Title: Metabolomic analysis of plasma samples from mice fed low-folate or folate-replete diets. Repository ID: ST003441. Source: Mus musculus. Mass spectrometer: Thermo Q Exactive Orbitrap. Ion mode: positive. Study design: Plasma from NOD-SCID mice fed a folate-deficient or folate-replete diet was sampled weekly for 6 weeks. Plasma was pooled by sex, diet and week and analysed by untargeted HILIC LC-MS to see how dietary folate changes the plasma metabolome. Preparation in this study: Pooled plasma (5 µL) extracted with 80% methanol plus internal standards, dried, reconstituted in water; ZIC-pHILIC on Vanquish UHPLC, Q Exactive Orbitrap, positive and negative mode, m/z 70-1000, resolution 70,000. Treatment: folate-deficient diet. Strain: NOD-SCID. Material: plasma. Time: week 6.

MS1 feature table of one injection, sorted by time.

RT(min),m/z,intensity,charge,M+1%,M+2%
0.14,212.178,1.2e5,-,-,-
0.20,146.980,1.2e6,-,-,-
0.26,103.955,2.3e5,-,-,-
0.32,103.087,2.8e5,-,-,-
0.38,212.016,9.0e4,-,-,-
0.42,135.097,2.6e5,-,-,-
0.46,151.098,3.8e5,-,-,-
0.48,126.103,9.6e5,-,-,-
0.48,103.087,8.2e5,-,-,-
0.48,111.092,4.7e5,-,-,-
0.48,97.076,4.6e5,-,-,-
0.48,122.071,3.5e5,-,-,-
0.48,149.082,1.9e5,-,-,-
0.48,115.087,1.9e5,-,-,-
0.48,138.103,1.8e5,-,-,-
0.48,139.098,1.6e5,-,-,-
0.48,142.097,1.6e5,-,-,-
0.48,154.098,1.3e5,-,-,-
0.50,212.105,2.4e5,-,-,-
0.52,130.159,1.1e6,-,-,-
0.62,103.087,8.9e5,-,-,-
0.62,151.098,5.3e5,-,-,-
0.62,110.071,5.2e5,-,-,-
0.62,101.071,3.8e5,-,-,-
0.62,128.082,3.2e5,-,-,-
0.62,138.103,2.6e5,-,-,-
0.76,135.096,3.5e5,-,-,-
0.80,172.072,1.6e5,-,-,-
0.82,126.103,8.9e5,-,-,-
0.82,103.087,6.3e5,-,-,-
0.82,151.098,5.5e5,-,-,-
0.82,111.092,5.2e5,-,-,-
0.82,153.114,4.4e5,-,-,-
0.82,122.071,4.0e5,-,-,-
0.82,110.071,3.9e5,-,-,-
0.82,128.082,2.9e5,-,-,-
0.82,138.103,2.3e5,-,-,-
0.82,139.098,1.5e5,-,-,-
0.82,99.092,1.4e5,-,-,-
0.82,178.109,1.2e5,-,-,-
0.82,130.098,9.6e4,-,-,-
0.82,155.093,9.0e4,-,-,-
0.90,135.060,1.7e5,-,-,-
0.90,212.015,1.3e5,-,-,-
0.92,135.097,3.2e5,-,-,-
0.94,88.076,8.3e5,-,-,-
0.94,87.092,4.9e5,-,-,-
0.98,212.087,2.3e5,-,-,-
1.06,212.105,2.3e5,-,-,-
1.14,212.081,1.1e5,-,-,-
1.16,212.178,1.4e5,-,-,-
1.18,135.097,2.8e5,-,-,-
1.22,121.966,1.9e5,-,-,-
1.24,135.109,1.3e5,-,-,-
1.24,212.109,1.2e5,-,-,-
1.26,112.087,1.1e6,-,-,-
1.26,103.087,7.3e5,-,-,-
1.26,151.098,2.6e5,-,-,-
1.26,111.092,2.4e5,-,-,-
1.28,104.071,6.8e5,-,-,-
1.30,95.060,1.0e6,-,-,-
1.30,135.107,3.0e5,-,-,-
1.30,135.096,2.9e5,-,-,-
1.30,212.106,2.8e5,-,-,-
1.34,172.072,1.5e5,-,-,-
1.36,85.076,5.9e5,-,-,-
1.38,235.913,2.3e5,-,-,-
1.40,135.061,1.8e5,-,-,-
1.40,211.181,1.2e5,-,-,-
1.40,135.094,1.1e5,-,-,-
1.44,112.087,1.3e6,-,-,-
1.44,103.087,5.4e5,-,-,-
1.44,111.092,3.5e5,-,-,-
1.44,135.097,3.3e5,-,-,-
1.44,153.114,3.1e5,-,-,-
1.44,151.098,3.0e5,-,-,-
1.44,128.118,2.4e5,-,-,-
1.44,97.076,2.4e5,-,-,-
1.44,138.103,1.7e5,-,-,-
1.44,135.144,1.7e5,-,-,-
1.50,575.504,2.4e5,-,-,-
1.50,601.518,2.4e5,-,-,-
1.52,87.398,1.2e6,-,-,-
1.52,887.562,1.2e6,1,59,21
1.52,876.558,7.1e5,-,-,-
1.52,599.503,6.6e5,-,-,-
1.52,576.499,4.7e5,-,-,-
1.52,574.482,3.6e5,-,-,-
1.52,625.518,3.5e5,-,-,-
1.52,836.543,3.2e5,-,-,-
1.52,603.534,3.0e5,-,-,-
1.52,859.531,2.9e5,1,65,-
1.52,559.472,2.5e5,-,-,-
1.52,100.377,1.6e5,-,-,-
1.54,674.286,1.2e6,-,-,-
1.54,723.540,1.1e6,2,86,-
1.54,854.567,9.7e5,1,59,-
1.54,764.519,9.0e5,1,50,-
1.54,90.176,6.4e5,-,-,-
1.54,766.535,6.3e5,-,-,-
1.54,84.620,6.3e5,-,-,-
1.54,748.525,5.8e5,-,-,-
1.54,731.031,5.1e5,-,-,-
1.54,585.426,4.5e5,2,60,-
1.54,600.507,4.4e5,-,-,-
1.54,658.291,4.1e5,-,-,-
1.54,98.373,3.5e5,-,-,-
1.54,100.265,2.9e5,-,-,-
1.54,646.255,2.8e5,-,-,-
1.54,615.450,2.6e5,-,-,-
1.56,86.950,1.3e6,-,-,-
1.56,643.467,1.1e6,2,66,-
1.56,672.489,1.0e6,2,65,-
1.56,701.509,9.2e5,2,70,-
1.56,654.331,4.9e5,-,-,-
1.56,794.567,4.4e5,-,-,-
1.56,782.084,3.5e5,-,-,-
1.56,878.567,3.2e5,-,-,-
1.56,637.305,3.0e5,-,-,-
1.56,691.312,2.9e5,-,-,-
1.56,165.091,1.4e5,-,-,-
1.58,520.395,1.2e6,2,43,-
1.58,84.394,1.1e6,-,-,-
1.58,768.551,1.1e6,1,41,-
1.58,752.559,8.7e5,2,61,-
1.58,740.521,7.1e5,1,51,-
1.58,856.579,5.7e5,-,-,-
1.58,614.446,4.9e5,2,98,-
1.58,858.597,4.4e5,-,-,-
1.58,792.551,4.2e5,1,71,-
1.58,754.536,4.1e5,1,55,-
1.58,684.201,3.5e5,-,-,-
1.58,554.175,3.3e5,-,-,-
1.58,760.053,3.2e5,-,-,-
1.58,92.620,3.2e5,-,-,-
1.58,716.520,2.5e5,-,-,-
1.58,84.731,2.3e5,-,-,-
1.58,429.372,2.2e5,-,-,-
1.58,81.394,1.9e5,-,-,-
1.60,794.603,1.3e6,-,-,-
1.60,87.287,1.2e6,-,-,-
1.60,746.567,1.0e6,-,-,-
1.60,89.842,9.9e5,-,-,-
1.60,92.732,9.7e5,-,-,-
1.60,87.397,7.7e5,-,-,-
1.60,430.380,6.5e5,1,41,-
1.60,790.573,5.9e5,-,-,-
1.60,87.061,5.8e5,-,-,-
1.60,89.953,5.1e5,-,-,-
1.60,860.612,5.0e5,-,-,-
1.60,92.508,5.0e5,-,-,-
1.60,634.540,4.8e5,-,-,-
1.60,759.628,4.8e5,-,-,-
1.60,371.101,4.7e5,-,-,-
1.60,84.061,4.2e5,-,-,-
1.60,742.537,3.9e5,1,60,-
1.60,87.173,3.7e5,-,-,-
1.60,778.535,3.1e5,-,-,-
1.60,767.541,3.0e5,-,-,-
1.60,86.727,2.9e5,-,-,-
1.60,195.641,2.3e5,-,-,-
1.60,675.289,2.3e5,-,-,-
1.60,491.876,2.1e5,-,-,-
1.60,86.839,1.8e5,-,-,-
1.60,337.273,1.7e5,-,-,-
1.62,768.587,1.3e6,1,65,-
1.62,730.535,1.2e6,1,36,-
1.62,766.572,1.2e6,-,-,-
1.62,796.618,6.4e5,-,-,-
1.62,759.499,6.3e5,-,-,-
1.62,818.604,5.8e5,1,68,-
1.62,89.728,5.8e5,-,-,-
1.62,786.673,5.5e5,-,-,-
1.62,92.844,5.4e5,-,-,-
1.62,226.180,4.3e5,-,-,-
1.62,758.015,4.0e5,-,-,-
1.62,233.915,3.5e5,-,-,-
1.62,354.336,3.3e5,-,-,-
1.62,676.300,2.7e5,-,-,-
1.62,818.567,2.5e5,-,-,-
1.62,87.621,2.3e5,-,-,-
1.62,84.060,2.3e5,-,-,-
1.64,84.620,1.1e6,-,-,-
1.64,798.597,1.0e6,1,40,-
1.64,792.587,9.3e5,1,69,-
1.64,828.551,5.4e5,-,-,-
1.64,90.064,4.4e5,-,-,-
1.64,297.082,4.0e5,-,-,-
1.64,189.641,3.9e5,-,-,-
1.64,438.378,2.9e5,-,-,-
1.64,610.539,2.2e5,-,-,-
1.66,312.326,1.2e6,-,-,-
1.66,770.567,9.9e5,1,61,-
1.66,89.616,9.6e5,-,-,-
1.66,90.177,9.3e5,-,-,-
1.66,795.607,7.6e5,-,-,-
1.66,223.064,6.3e5,-,-,-
1.66,747.572,6.1e5,-,-,-
1.66,87.509,5.3e5,-,-,-
1.66,245.226,4.9e5,-,-,-
1.66,90.289,3.6e5,-,-,-
1.66,345.185,3.2e5,-,-,-
1.66,685.202,2.9e5,-,-,-
1.66,92.507,2.6e5,-,-,-
1.66,86.726,2.2e5,-,-,-
1.66,189.892,1.9e5,-,-,-
1.66,81.070,1.5e5,-,-,-
1.68,284.294,8.2e5,-,-,-
1.68,767.576,6.4e5,-,-,-
1.68,264.240,6.1e5,-,-,-
1.68,316.177,5.9e5,-,-,-
1.68,820.619,4.0e5,-,-,-
1.68,299.258,3.2e5,-,-,-
1.68,84.731,3.0e5,-,-,-
1.68,281.247,2.9e5,-,-,-
1.68,795.571,2.7e5,-,-,-
1.68,102.055,2.5e5,-,-,-
1.68,462.355,2.4e5,-,-,-
1.68,78.174,2.3e5,-,-,-
1.70,701.557,1.3e6,1,54,-
1.70,399.250,1.0e6,-,-,-
1.70,392.254,9.7e5,-,-,-
1.70,117.070,6.5e5,-,-,-
1.70,184.069,6.1e5,-,-,-
1.70,336.326,5.7e5,-,-,-
1.70,247.242,5.4e5,-,-,-
1.70,731.605,4.4e5,1,50,-
1.70,824.614,4.4e5,-,-,-
1.70,142.123,3.6e5,-,-,-
1.70,449.148,3.2e5,-,-,-
1.70,90.401,2.1e5,-,-,-
1.72,321.242,1.2e6,-,-,-
1.72,278.248,9.0e5,-,-,-
1.72,800.614,8.8e5,1,52,-
1.72,421.317,7.1e5,-,-,-
1.72,744.589,6.3e5,-,-,-
1.72,305.247,5.8e5,-,-,-
1.72,98.984,5.5e5,-,-,-
1.72,742.573,5.0e5,1,64,-
1.72,466.175,3.7e5,-,-,-
1.72,331.002,3.6e5,-,-,-
1.72,297.242,2.5e5,-,-,-
1.72,196.649,1.9e5,-,-,-
1.74,369.351,6.4e5,-,-,-
1.74,267.172,5.1e5,-,-,-
1.74,387.192,4.0e5,-,-,-
1.74,87.622,3.3e5,-,-,-
1.74,266.256,3.2e5,-,-,-
1.74,251.000,3.1e5,-,-,-
1.74,135.117,2.7e5,-,-,-
1.75,453.368,1.3e6,1,27,-
1.75,527.380,1.2e6,-,-,-
1.75,329.005,8.7e5,-,-,-
1.75,299.138,8.6e5,-,-,-
1.75,303.232,7.2e5,-,-,-
1.75,551.391,7.1e5,-,-,-
1.75,415.211,7.0e5,-,-,-
1.75,287.237,5.3e5,-,-,-
1.75,219.195,4.8e5,-,-,-
1.75,536.166,4.6e5,-,-,-
1.75,814.685,4.2e5,-,-,-
1.75,537.536,4.0e5,-,-,-
1.75,198.185,3.6e5,-,-,-
1.75,535.521,3.2e5,-,-,-
1.75,401.343,2.1e5,-,-,-
1.77,327.008,9.7e5,-,-,-
1.77,279.232,6.4e5,-,-,-
1.77,311.179,5.1e5,-,-,-
1.77,650.897,4.8e5,-,-,-
1.77,277.201,3.9e5,-,-,-
1.77,205.086,3.8e5,-,-,-
1.77,179.143,3.7e5,-,-,-
1.77,385.346,3.5e5,-,-,-
1.77,758.220,3.0e5,-,-,-
1.77,119.086,2.5e5,-,-,-
1.79,672.408,6.1e5,-,-,-
1.79,104.105,5.4e5,-,-,-
1.79,716.434,5.3e5,-,-,-
1.79,527.662,5.2e5,-,-,-
1.79,694.420,5.2e5,-,-,-
1.79,123.117,3.5e5,-,-,-
1.79,166.063,2.9e5,-,-,-
1.79,161.133,2.8e5,-,-,-
1.79,812.667,2.7e5,-,-,-
1.81,790.619,1.2e6,-,-,-
1.81,572.370,9.0e5,-,-,-
1.81,598.431,8.5e5,1,36,-
1.81,211.169,5.5e5,-,-,-
1.81,89.842,4.3e5,-,-,-
1.81,95.085,2.7e5,-,-,-
1.83,508.340,1.2e6,-,-,-
1.83,552.403,1.1e6,1,42,-
1.83,265.180,1.0e6,-,-,-
1.83,173.154,8.6e5,-,-,-
1.83,184.069,8.0e5,-,-,-
1.83,171.138,7.3e5,-,-,-
1.83,163.075,7.0e5,-,-,-
1.83,508.376,6.2e5,-,-,-
1.83,496.629,5.5e5,-,-,-
1.83,426.357,4.9e5,-,-,-
1.83,137.106,3.3e5,-,-,-
1.83,207.174,3.0e5,-,-,-
1.85,158.154,1.2e6,-,-,-
1.85,208.191,6.3e5,-,-,-
1.85,400.341,6.3e5,-,-,-
1.85,811.663,5.7e5,-,-,-
1.85,566.321,5.4e5,-,-,-
1.85,596.416,5.4e5,-,-,-
1.85,71.072,4.6e5,-,-,-
1.85,239.127,4.5e5,-,-,-
1.85,118.065,4.3e5,-,-,-
1.85,223.169,4.2e5,-,-,-
1.87,185.077,1.2e6,-,-,-
1.87,482.360,1.1e6,-,-,-
1.87,616.351,9.6e5,-,-,-
1.87,253.143,9.4e5,-,-,-
1.87,156.138,6.1e5,-,-,-
1.87,536.371,6.0e5,-,-,-
1.87,479.331,5.7e5,-,-,-
1.87,104.107,5.3e5,-,-,-
1.87,92.732,4.2e5,-,-,-
1.89,511.359,1.1e6,-,-,-
1.89,123.080,7.5e5,-,-,-
1.89,496.044,6.5e5,-,-,-
1.89,124.083,6.2e5,-,-,-
1.89,520.023,5.0e5,-,-,-
1.91,480.309,1.3e6,-,-,-
1.91,813.682,1.2e6,-,-,-
1.93,89.729,4.7e5,-,-,-
1.95,154.023,1.1e6,-,-,-
1.95,255.159,9.4e5,-,-,-
1.95,143.085,8.8e5,-,-,-
1.95,272.222,7.6e5,-,-,-
1.97,239.114,1.1e6,-,-,-
1.97,251.185,1.0e6,-,-,-
1.97,707.194,1.0e6,-,-,-
1.97,254.212,9.7e5,-,-,-
1.97,709.191,8.4e5,-,-,-
1.97,90.066,6.5e5,-,-,-
1.98,478.329,9.2e5,-,-,-
1.98,483.327,8.0e5,-,-,-
1.98,89.038,4.8e5,-,-,-
2.00,167.007,1.3e6,-,-,-
2.00,137.015,8.0e5,-,-,-
2.00,540.367,7.3e5,-,-,-
2.00,503.296,7.2e5,-,-,-
2.00,124.978,4.2e5,-,-,-
2.02,153.070,1.0e6,-,-,-
2.02,432.280,1.0e6,-,-,-
2.02,190.050,6.7e5,-,-,-
2.02,455.296,6.4e5,-,-,-
2.02,138.010,6.4e5,-,-,-
2.02,256.098,5.0e5,-,-,-
2.02,627.534,4.6e5,-,-,-
2.04,238.076,1.1e6,-,-,-
2.04,238.139,1.1e6,-,-,-
2.04,512.335,9.9e5,-,-,-
2.06,238.000,1.2e6,-,-,-
2.06,343.295,8.5e5,-,-,-
2.06,154.078,7.9e5,-,-,-
2.06,223.089,7.6e5,-,-,-
2.06,323.206,5.7e5,-,-,-
2.06,74.068,4.9e5,-,-,-
2.06,172.088,4.2e5,-,-,-
2.08,208.170,1.1e6,-,-,-
2.08,216.196,1.0e6,-,-,-
2.08,193.144,9.2e5,-,-,-
2.08,167.044,8.0e5,-,-,-
2.08,143.007,6.1e5,-,-,-
2.08,268.074,5.6e5,-,-,-
2.08,549.375,5.2e5,-,-,-
2.08,163.148,4.5e5,-,-,-
2.10,327.201,8.7e5,-,-,-
2.10,118.065,4.0e5,-,-,-
2.12,211.144,9.2e5,-,-,-
2.12,155.107,5.2e5,-,-,-
2.12,87.511,5.2e5,-,-,-
2.12,227.078,5.1e5,-,-,-
2.12,102.091,3.7e5,-,-,-
2.14,87.399,1.0e6,-,-,-
2.14,223.997,8.7e5,-,-,-
2.14,226.069,6.8e5,-,-,-
2.14,240.000,5.2e5,-,-,-
2.14,207.124,4.5e5,-,-,-
2.16,230.175,9.8e5,-,-,-
2.16,533.326,8.7e5,-,-,-
2.16,516.299,7.9e5,-,-,-
2.16,197.128,7.1e5,-,-,-
2.16,229.100,6.7e5,-,-,-
2.16,279.159,5.8e5,-,-,-
2.16,759.606,4.2e5,-,-,-
2.16,263.237,3.8e5,-,-,-
2.16,811.664,3.8e5,-,-,-
2.16,204.138,2.9e5,-,-,-
2.18,198.149,1.3e6,-,-,-
2.18,380.255,1.2e6,-,-,-
2.18,256.110,1.1e6,-,-,-
2.18,106.086,1.0e6,-,-,-
2.18,310.201,9.7e5,-,-,-
2.18,214.144,9.6e5,-,-,-
